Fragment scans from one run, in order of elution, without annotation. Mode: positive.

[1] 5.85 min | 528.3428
10-30%: [147.1160 215.1786 107.0854 133.1004 297.2565 163.1454 257.1891 93.0692 119.0835 189.1635 136.0382 316.1524 154.0476 290.1390 173.1296 95.0837 163.1114 191.1409 189.1258 159.1135 175.1133 330.1656]
30-100%: [492.3096 339.2668 236.0903 161.1315 201.1622 177.1259 135.1151 175.1469 149.1316 493.3148 218.0806 340.2716 121.1000 321.2579]

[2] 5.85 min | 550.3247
10-30%: [533.2966 195.1003]
30-100%: [532.3041 437.2738 123.0429]

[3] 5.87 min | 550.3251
30-100%: [429.2288 533.3116 532.2985 293.1386 503.2340 436.2556 82.9446]

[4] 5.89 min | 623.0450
0-10%: [541.0032 415.9762 331.9536 478.9985 329.9575]
10-30%: [475.9913 455.9874 393.9699 413.9783]
30-100%: [540.0045 477.9899 558.0151]

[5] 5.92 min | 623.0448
0-10%: [413.9762 541.0051 353.9572 351.9607 478.9902 457.9833]
10-30%: [558.0148 477.9866 475.9932 393.9684 455.9873 415.9718 331.9541]
30-100%: [540.0057]

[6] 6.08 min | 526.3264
0-10%: [189.1251 110.1065 295.2425 510.3192 175.1465 93.0683 245.1508 107.0826 145.0993 213.1602 149.1264 257.1889 241.1616 147.1167 353.2463 473.2809 191.1438 342.1699]
10-30%: [337.2547 509.3088 491.3006 236.0928 199.1486 159.1159 154.0445 136.0385 161.1293 319.2426 335.2369 492.3044 338.2528 203.1432 121.0989 355.2632]
30-100%: [490.2956 508.3008]

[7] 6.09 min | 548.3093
30-100%: [532.3062 197.0770 530.2834 545.3441 533.2960 137.0579 531.3306 493.2776]

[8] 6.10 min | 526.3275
0-10%: [339.2698 510.3290 191.1407 231.1752 137.0408 119.0848 200.1509]
10-30%: [509.3056 159.1156 337.2544 319.2408 218.0780 177.1262 199.1481 213.1605 161.1289 338.2562 136.0374 203.1438 189.1255 121.1017 147.1151 185.1312 173.1295 135.1148 227.1414 175.1101 320.2469 295.2380 227.1797 175.1478]
30-100%: [508.3039 490.2945 491.2972 355.2598 236.0897]

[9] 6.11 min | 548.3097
10-30%: [515.2786 533.3010 123.0417 546.3643 457.6786 530.2769]
30-100%: [532.3033]

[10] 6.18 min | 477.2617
0-10%: [451.2661 467.2707 357.2860 123.0375 396.2321 414.2360 433.2484 275.1962 309.1305 397.2242 305.1713 453.2513 279.1355 347.2542]
10-30%: [395.2237]
30-100%: [449.2572 431.2458 413.2358 450.2596 432.2482]

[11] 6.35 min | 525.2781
0-10%: [105.0670 262.1082 297.2589 197.1314 229.1913 109.1043 302.1402 276.1204 202.1651 316.1520 187.1496 342.1748]
10-30%: [161.1317 177.1264 147.1146 321.2549 218.0800 107.0837 135.1166 215.1767 159.1165 149.1312 211.1471 133.0971 493.3132 239.1781 243.2084 231.1733 121.1003 229.1590 163.1468]
30-100%: [492.3110 236.0920 201.1633 175.1469 339.2669]

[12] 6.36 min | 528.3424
0-10%: [217.1579 202.1671]
10-30%: [175.1468 493.3152 135.1163 321.2562 177.1265 340.2710 133.0999 149.1318 147.1149 189.1627 229.1568 121.0997 163.1457 316.1512 199.1477 218.0806 154.0482 290.1358 163.1107 119.0836 330.1673 257.1905 189.1260 145.1003 322.2611 187.1465 173.1319 211.1475]
30-100%: [492.3098 339.2672 236.0902 201.1633 215.1790 161.1311]

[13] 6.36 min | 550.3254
0-10%: [514.2913 534.3134 494.3167 237.1161 169.0960]
30-100%: [532.3041 533.3085]

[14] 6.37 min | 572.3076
10-30%: [163.1456 195.0929 149.1313 262.9220 536.2820 201.1575 211.1014]
30-100%: [528.3113 554.2843 313.2760]

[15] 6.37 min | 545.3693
10-30%: [322.2589 201.1640 175.1467 250.1111 288.1223 321.2589 330.1675 95.0854 177.1250 530.2603 494.3148 510.3234 504.2934 257.1986]
30-100%: [492.3128 532.3052 339.2649 236.0905 493.3134]

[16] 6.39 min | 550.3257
0-10%: [181.0870]
10-30%: [237.1090 435.2733]
30-100%: [532.2987 533.3067]

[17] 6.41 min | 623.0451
0-10%: [331.9518 351.9594 541.0115 125.9905 478.9908 395.9666 289.9442]
10-30%: [393.9696 475.9931 455.9843 415.9720 413.9740]
30-100%: [540.0058 477.9884 558.0173]

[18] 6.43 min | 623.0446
0-10%: [289.9414 331.9567 457.9816 478.9871 391.9733]
10-30%: [558.0172 393.9691 455.9859 413.9763 475.9941 415.9708 541.0066]
30-100%: [540.0054 477.9879]

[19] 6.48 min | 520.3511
0-10%: [86.0947 124.9983 185.0761 166.0640 258.1137 502.3251]
30-100%: [184.0722 104.1064]

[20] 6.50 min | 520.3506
0-10%: [258.1160 279.1174 185.0721 337.2730 378.9941 105.1091]
10-30%: [104.1053]
30-100%: [184.0726]

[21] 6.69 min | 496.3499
0-10%: [185.0754 313.2730 478.3293 166.0615 258.1106]
10-30%: [86.0956 124.9987]
30-100%: [184.0721 104.1059]

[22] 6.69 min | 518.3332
0-10%: [314.2776 86.0969 181.0822 461.2565]
10-30%: [313.2736 460.2504 146.9811]
30-100%: [459.2485 104.1060]

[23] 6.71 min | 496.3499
0-10%: [185.0746 478.3311 313.2727 105.1077 258.1086]
10-30%: [86.0951 124.9983]
30-100%: [184.0725 104.1061]

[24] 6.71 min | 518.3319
0-10%: [123.0816 95.0868 137.0527 461.2533 149.0940]
10-30%: [460.2511 313.2728]
30-100%: [459.2466 104.1053 146.9803]

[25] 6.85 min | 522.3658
0-10%: [124.9984 86.0945 258.1086 504.3436 163.0154 123.0418 219.0955 184.0264 207.1385 252.1315]
10-30%: [104.1053 339.2865]
30-100%: [184.0712]

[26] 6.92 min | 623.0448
0-10%: [415.9701 331.9507 351.9590 395.9642 478.9820 457.9800 125.9916 349.9618 123.9949 269.9386 291.9345 204.9735 290.9223]
10-30%: [393.9673 475.9925 413.9781 455.9869 541.0073]
30-100%: [540.0047 558.0173 477.9871]

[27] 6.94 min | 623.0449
0-10%: [415.9719 413.9718 559.0204 351.9578 478.9957 331.9525 289.9397 352.9449 353.9568]
10-30%: [393.9679 455.9855 475.9944 541.0072]
30-100%: [540.0050 477.9872 558.0143]

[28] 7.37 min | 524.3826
0-10%: [185.0770 86.0942 125.0009 342.3048 105.1071 123.0396 341.3009 166.0655 258.1085 137.0961]
10-30%: [104.1062]
30-100%: [184.0722]

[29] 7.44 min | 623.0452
0-10%: [413.9721 478.9883 373.9616 411.9808]
10-30%: [455.9880 415.9723 393.9695 475.9946 331.9576 541.0060 457.9833]
30-100%: [540.0067 477.9896 558.0170]

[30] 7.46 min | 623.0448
0-10%: [331.9542 541.0101 289.9406 292.9231 351.9623 478.9867]
10-30%: [477.9911 558.0171 475.9925 413.9778 415.9720 455.9838 393.9750]
30-100%: [540.0066]

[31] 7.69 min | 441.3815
10-30%: [187.1478 93.0695 137.1324 105.0695 217.1922 257.2253 221.1894 230.1980 204.1818 423.3574 207.1731]
30-100%: [95.0846 107.0844 161.1316 175.1466 163.1468 121.1004 215.1781 135.1163 203.1789 229.1948 133.1004 123.1144 109.1002 119.0845 149.1305 159.1157 147.1161 189.1622 145.0991 177.1626 201.1638 81.0689 111.0794 131.0843 173.1303]

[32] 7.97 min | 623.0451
0-10%: [457.9803 351.9579 329.9572 331.9537 373.9641 333.9522 416.9615 289.9412 559.0167]
10-30%: [455.9849 393.9700 475.9932 415.9731 413.9767]
30-100%: [540.0048 477.9894 558.0157]

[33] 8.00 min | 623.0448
0-10%: [413.9727 289.9454 331.9519 352.9453 269.9348]
10-30%: [558.0156 475.9927 455.9887 393.9684 415.9715 541.0056]
30-100%: [540.0059 477.9878]

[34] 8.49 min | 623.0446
0-10%: [541.0143 331.9516 415.9727 416.9704 559.0151 478.9818 353.9556]
10-30%: [558.0176 475.9894 393.9707 455.9877 413.9756]
30-100%: [540.0043 477.9892]

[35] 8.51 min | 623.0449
0-10%: [331.9527 373.9651 353.9615 351.9616 274.9351 125.9893 349.9646]
10-30%: [393.9685 475.9973 413.9740 541.0060 455.9833 415.9719]
30-100%: [540.0060 477.9893 558.0170]

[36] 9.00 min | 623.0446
0-10%: [289.9431 331.9533 269.9372 478.9901 391.9710 457.9807]
10-30%: [558.0145 475.9931 413.9794 393.9717 415.9780 541.0117 455.9823 351.9570]
30-100%: [540.0057 477.9879]

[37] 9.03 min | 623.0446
0-10%: [457.9848 411.9797 291.9347 478.9834 331.9568 494.0081]
10-30%: [475.9882 455.9853 393.9702 415.9721 413.9804 541.0088 351.9609]
30-100%: [540.0027 477.9875 558.0184]

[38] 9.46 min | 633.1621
30-100%: [226.9503 90.9751 158.9623 181.0831 184.8845 193.0834 123.0367 237.1147 631.3347 631.5039 200.9495 95.0855 630.5419 211.0964 164.0786 467.1884 317.2151]

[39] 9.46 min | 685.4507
10-30%: [197.0753 251.1237 252.8727 271.1064 137.0546 307.1475]
30-100%: [216.9204 237.1084 226.9493 397.1797 253.1075 123.0392 200.9493]

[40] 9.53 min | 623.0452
0-10%: [457.9785 331.9490 123.0397 621.4177 541.0034 237.1062 269.9341 291.9397 351.9572 373.9720 367.1714 287.9448 80.9458 416.9550 289.9385 290.9275 268.9272 193.0857 217.0812 602.0112 151.0779 267.9464 620.4374 329.9624]
10-30%: [455.9897 393.9678 415.9747 475.9916 413.9770 200.9537]
30-100%: [540.0067 558.0156 477.9907]

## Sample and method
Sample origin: Homo sapiens
Instrument: maXis
Material: feces
Clinical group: ulcerative colitis
Dataset: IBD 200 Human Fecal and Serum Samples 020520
